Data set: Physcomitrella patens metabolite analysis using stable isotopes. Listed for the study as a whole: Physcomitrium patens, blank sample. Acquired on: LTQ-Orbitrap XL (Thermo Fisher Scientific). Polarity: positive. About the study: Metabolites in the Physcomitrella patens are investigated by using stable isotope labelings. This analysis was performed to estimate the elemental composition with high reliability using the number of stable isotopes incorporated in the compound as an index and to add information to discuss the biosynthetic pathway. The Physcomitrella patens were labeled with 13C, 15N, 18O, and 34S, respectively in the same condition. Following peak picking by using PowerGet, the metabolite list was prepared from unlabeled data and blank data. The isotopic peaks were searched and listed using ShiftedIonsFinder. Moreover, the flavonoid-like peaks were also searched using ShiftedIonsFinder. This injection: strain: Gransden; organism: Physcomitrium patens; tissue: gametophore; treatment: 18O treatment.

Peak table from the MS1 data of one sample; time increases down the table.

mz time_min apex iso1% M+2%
328.199 13.84 1.9e4 38 -
281.123 13.87 7.7e4 8 -
119.070 13.87 3.7e4 - -
386.653 13.87 2.2e4 - -
101.060 13.87 1.8e4 - -
170.652 13.90 5.7e4 - -
179.663 13.90 3.2e4 15 -
772.298 13.90 2.6e4 37 -
326.181 13.90 2.3e4 - -
188.640 13.90 2.3e4 - -
388.135 13.93 1.2e5 14 -
851.352 13.93 5.9e4 31 17
480.171 13.93 5.0e4 19 46
179.169 13.96 3.3e4 16 -
179.170 13.96 2.2e4 25 -
286.140 13.96 1.6e4 - -
100.112 13.99 1.7e4 - -
158.003 14.02 1.1e5 - -
386.129 14.02 8.3e4 14 -
351.092 14.02 1.7e4 - -
201.675 14.02 1.6e4 - -
179.664 14.04 6.6e4 24 -
321.112 14.04 5.8e4 15 -
326.294 14.07 4.5e4 27 -
605.229 14.07 3.5e4 22 -
622.255 14.07 3.0e4 23 -
163.158 14.07 2.8e4 20 -
370.153 14.07 2.1e4 - -
325.276 14.07 2.1e4 - -
635.423 14.10 3.7e4 30 -
163.156 14.10 2.9e4 18 -
325.308 14.10 1.7e4 - -
323.127 14.10 1.7e4 - -
311.134 14.13 6.0e4 12 -
149.081 14.13 5.4e4 - -
325.285 14.13 2.2e4 - -
247.133 14.13 2.0e4 - -
325.306 14.13 1.9e4 - -
119.070 14.16 1.0e5 - -
101.060 14.16 5.8e4 - -
163.149 14.19 8.6e4 11 -
325.288 14.19 4.6e4 - -
163.159 14.19 2.3e4 27 -
163.143 14.19 1.8e4 - -
163.161 14.19 1.8e4 34 -
163.142 14.19 1.8e4 - -
527.245 14.19 1.6e4 - -
163.154 14.22 7.7e4 18 -
252.207 14.22 7.1e4 13 -
266.223 14.22 6.1e4 18 -
210.160 14.22 5.4e4 - -
605.412 14.22 5.4e4 31 -
163.145 14.22 3.2e4 - -
238.228 14.22 1.9e4 25 -
303.210 14.22 1.7e4 - -
281.123 14.25 1.2e5 10 3
326.181 14.25 9.3e4 10 -
578.266 14.25 6.5e4 25 -
561.239 14.25 4.4e4 26 -
188.538 14.25 2.6e4 - -
303.105 14.25 2.2e4 - -
375.061 14.25 1.8e4 - -
180.552 14.25 1.6e4 - -
171.149 14.28 1.1e5 - -
186.956 14.28 8.5e4 - -
322.113 14.35 1.5e5 12 -
665.269 14.35 8.5e4 64 -
642.224 14.35 4.3e4 26 48
305.087 14.35 4.2e4 - -
181.073 14.35 3.1e4 - -
325.113 14.35 2.9e4 - -
487.166 14.35 2.4e4 - -
189.149 14.40 8.6e4 21 -
479.187 14.40 5.5e4 18 -
230.024 14.40 3.0e4 - -
223.660 14.40 2.7e4 25 -
227.983 14.44 1.5e5 - -
199.988 14.44 1.3e5 - -
279.004 14.44 1.3e5 10 6
305.001 14.44 1.3e5 - -
112.018 14.44 1.1e5 - -
173.136 14.44 1.1e5 18 -
345.265 14.44 1.0e5 20 -
184.986 14.44 8.5e4 - -
230.985 14.44 8.4e4 - -
233.980 14.44 8.0e4 - -
191.954 14.44 7.1e4 - -
166.086 14.44 7.0e4 - -
258.977 14.44 5.4e4 - -
263.975 14.44 5.0e4 - -
493.130 14.44 4.5e4 15 -
377.291 14.44 4.3e4 22 -
184.961 14.44 3.0e4 - -
100.510 14.44 2.9e4 - -
250.991 14.44 2.7e4 - -
260.975 14.44 2.7e4 - -
274.007 14.44 2.3e4 - -
265.972 14.44 2.2e4 - -
306.999 14.44 2.2e4 - -
209.964 14.44 2.0e4 - -
217.957 14.44 1.9e4 - -
201.008 14.44 1.9e4 - -
237.977 14.44 1.8e4 - -
181.988 14.44 1.8e4 - -
121.086 14.44 1.8e4 - -
236.939 14.44 1.7e4 - -
632.289 14.48 3.1e4 - -
245.066 14.48 2.8e4 - -
121.086 14.52 1.3e5 - -
312.155 14.52 4.8e4 - -
138.112 14.52 3.0e4 - -
222.171 14.52 2.1e4 - -
103.075 14.52 1.6e4 - -
119.107 14.56 5.5e4 - -
158.003 14.65 1.5e5 - -
182.985 14.65 8.3e4 - -
563.730 14.65 7.0e4 36 -
456.153 14.65 5.9e4 - -
436.342 14.65 4.5e4 - -
922.389 14.65 3.3e4 - -
1126.452 14.65 3.1e4 49 25
267.127 14.65 2.8e4 11 -
370.134 14.69 1.2e5 12 12
353.108 14.69 6.6e4 10 11
335.097 14.69 3.2e4 9 -
247.129 14.69 3.0e4 - -
449.224 14.69 1.7e4 - -
862.300 14.69 1.7e4 60 -
212.575 14.72 1.6e4 - -
120.081 14.75 1.0e5 - -
188.141 14.75 5.9e4 30 -
211.573 14.75 2.5e4 - -
195.130 14.75 1.9e4 - -
414.161 14.75 1.9e4 - -
194.639 14.78 1.2e5 14 -
375.275 14.78 3.7e4 26 -
195.648 14.78 3.6e4 28 -
195.152 14.81 1.4e5 26 -
389.282 14.81 6.7e4 23 -
388.271 14.81 5.1e4 34 30
330.209 14.81 1.6e4 - -
321.166 14.83 8.7e4 16 -
330.218 14.83 5.4e4 22 -
556.363 14.83 1.9e4 - -
332.699 14.83 1.8e4 - -
103.054 14.83 1.8e4 - -
195.153 14.86 1.5e5 24 -
195.144 14.86 1.3e5 22 -
195.145 14.86 1.2e5 23 -
664.392 14.86 1.2e5 33 7
260.139 14.86 6.7e4 13 -
195.140 14.86 5.0e4 22 -
195.155 14.86 5.0e4 24 -
195.158 14.86 4.5e4 26 -
167.083 14.86 3.6e4 - -
220.118 14.86 3.5e4 - -
331.165 14.86 2.5e4 - -
195.132 14.86 2.5e4 22 -
302.223 14.86 2.5e4 - -
466.171 14.86 2.4e4 - -
195.167 14.86 2.3e4 28 -
195.165 14.86 2.0e4 32 -
404.153 14.86 1.9e4 - -
189.149 14.86 1.8e4 - -
302.186 14.88 5.7e4 16 -
166.081 14.88 5.3e4 - -
196.653 14.88 4.8e4 - -
149.060 14.88 4.3e4 - -
195.654 14.88 3.9e4 - -
174.591 14.88 3.0e4 22 -
166.097 14.88 2.9e4 - -
485.359 14.88 2.7e4 23 -
389.306 14.88 2.7e4 - -
166.074 14.88 2.4e4 - -
136.076 14.88 2.1e4 - -
325.113 14.88 1.9e4 - -
204.626 14.88 1.9e4 - -
589.283 14.88 1.8e4 - -
107.049 14.88 1.6e4 - -
385.196 14.88 1.6e4 - -
243.183 14.91 4.8e4 33 -
205.125 14.91 4.7e4 23 -
166.077 14.91 3.6e4 - -
494.187 14.91 3.3e4 31 -
683.386 14.91 2.9e4 - -
195.137 14.91 2.8e4 39 -
281.107 14.91 2.0e4 - -
195.133 14.91 2.0e4 29 -
460.181 14.91 1.9e4 - -
700.788 14.94 4.7e4 55 -
266.179 14.94 1.6e4 - -
431.112 14.97 2.0e4 - -
195.123 15.00 4.8e4 - -
240.181 15.00 2.1e4 - -
196.154 15.00 2.0e4 - -
147.047 15.00 1.6e4 - -
286.074 15.07 4.9e4 - -
170.189 15.07 3.4e4 - -
170.129 15.07 3.3e4 - -
310.150 15.07 2.5e4 - -
